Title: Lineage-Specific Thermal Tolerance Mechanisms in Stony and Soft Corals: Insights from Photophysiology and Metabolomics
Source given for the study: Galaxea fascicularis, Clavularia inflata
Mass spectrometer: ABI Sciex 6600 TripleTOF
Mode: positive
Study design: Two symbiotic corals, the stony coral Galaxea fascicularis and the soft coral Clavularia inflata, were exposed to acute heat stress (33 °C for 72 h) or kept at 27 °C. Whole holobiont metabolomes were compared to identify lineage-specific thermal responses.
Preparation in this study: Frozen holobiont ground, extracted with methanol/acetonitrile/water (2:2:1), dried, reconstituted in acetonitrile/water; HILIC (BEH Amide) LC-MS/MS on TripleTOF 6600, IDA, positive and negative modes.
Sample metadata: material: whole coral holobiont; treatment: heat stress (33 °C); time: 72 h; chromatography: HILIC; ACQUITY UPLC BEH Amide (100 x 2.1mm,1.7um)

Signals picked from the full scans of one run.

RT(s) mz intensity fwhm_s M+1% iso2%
330 123.055 8.6e5 22 - -
331 143.082 8.1e6 4 - -
331 171.113 4.3e6 10 - -
331 125.082 3.5e6 28 - -
331 292.114 3.0e6 5 - -
331 175.108 3.0e6 4 - -
331 136.062 1.2e6 22 - -
331 90.055 1.0e6 8 - -
331 208.118 9.8e5 15 - -
331 139.087 8.8e5 23 - -
332 146.075 3.7e6 5 - -
332 173.092 2.2e6 6 - -
332 141.066 1.8e6 5 - -
332 158.081 1.1e6 16 - -
332 104.071 2.8e6 6 - -
332 175.098 2.1e6 30 - -
332 186.077 1.6e6 14 - -
332 102.066 1.5e6 17 - -
332 213.123 8.1e5 18 - -
332 150.066 8.0e5 26 - -
332 151.098 7.9e5 28 - -
333 126.077 1.0e7 6 - -
333 172.133 8.0e6 5 9 -
333 245.113 2.5e6 6 - -
333 232.110 2.2e6 5 - -
333 188.128 2.0e6 13 - -
333 127.073 1.8e6 16 - -
333 100.112 1.8e6 18 - -
333 234.121 1.8e6 3 - -
333 96.044 1.3e6 48 - -
333 153.102 1.1e6 12 - -
333 204.087 1.1e6 9 - -
333 124.039 9.3e5 13 - -
334 365.105 1.2e7 3 12 -
334 99.055 5.8e6 4 - -
334 212.139 3.6e6 5 - -
334 136.087 2.1e6 52 - -
334 172.084 1.6e6 5 - -
334 114.066 1.5e6 21 - -
334 164.082 1.3e6 27 - -
334 153.066 1.3e6 5 - -
334 91.050 1.0e6 15 - -
334 381.079 2.9e6 3 - -
334 137.082 1.3e6 48 - -
334 413.173 9.4e5 11 - -
334 169.097 8.6e5 7 - -
334 139.061 8.5e5 32 - -
335 101.071 4.3e6 32 - -
335 129.066 3.0e6 4 - -
335 230.114 2.2e6 3 - -
335 297.185 1.9e6 7 - -
335 226.108 9.6e5 5 - -
335 154.073 9.0e5 18 - -
335 315.195 9.0e5 7 - -
335 239.094 8.8e5 17 - -
335 229.119 8.7e5 3 - -
335 299.201 8.5e5 7 - -
335 271.130 8.4e5 5 - -
335 198.078 8.1e5 7 - -
335 344.217 8.1e5 3 - -
336 250.095 1.1e7 3 - -
336 114.091 6.6e6 3 - -
336 288.131 6.0e6 4 - -
336 131.082 5.8e6 17 - -
336 112.062 3.9e6 9 - -
336 108.056 3.4e6 9 - -
336 113.071 2.5e6 30 - -
336 243.098 2.5e6 3 - -
336 244.142 2.4e6 3 - -
336 199.108 1.9e6 4 - -
336 75.789 1.8e6 3 - -
336 186.100 1.8e6 2 - -
336 145.109 1.5e6 6 - -
336 212.128 1.5e6 5 - -
336 285.145 1.3e6 4 - -
336 127.087 1.1e6 36 - -
336 114.103 1.0e6 32 - -
336 189.088 9.1e5 4 - -
336 151.073 9.0e5 13 - -
336 165.114 8.9e5 22 - -
336 197.092 8.6e5 3 - -
336 211.098 8.4e5 7 - -
336 131.129 4.3e6 18 - -
336 295.154 2.3e6 5 - -
336 341.110 1.9e6 3 - -
336 113.060 1.5e6 29 - -
336 123.067 1.2e6 42 - -
336 172.097 1.0e6 3 - -
337 126.078 8.6e6 7 - -
337 102.091 4.0e6 5 - -
337 221.993 1.2e6 5 - -
337 208.100 1.2e6 3 - -
338 83.061 8.6e6 9 - -
338 186.113 2.7e6 9 - -
338 217.155 2.1e6 5 - -
338 187.144 1.6e6 5 - -
338 256.106 1.2e7 3 11 -
339 627.154 6.3e6 4 24 11
339 201.123 5.1e6 3 - -
339 114.091 5.1e6 31 - -
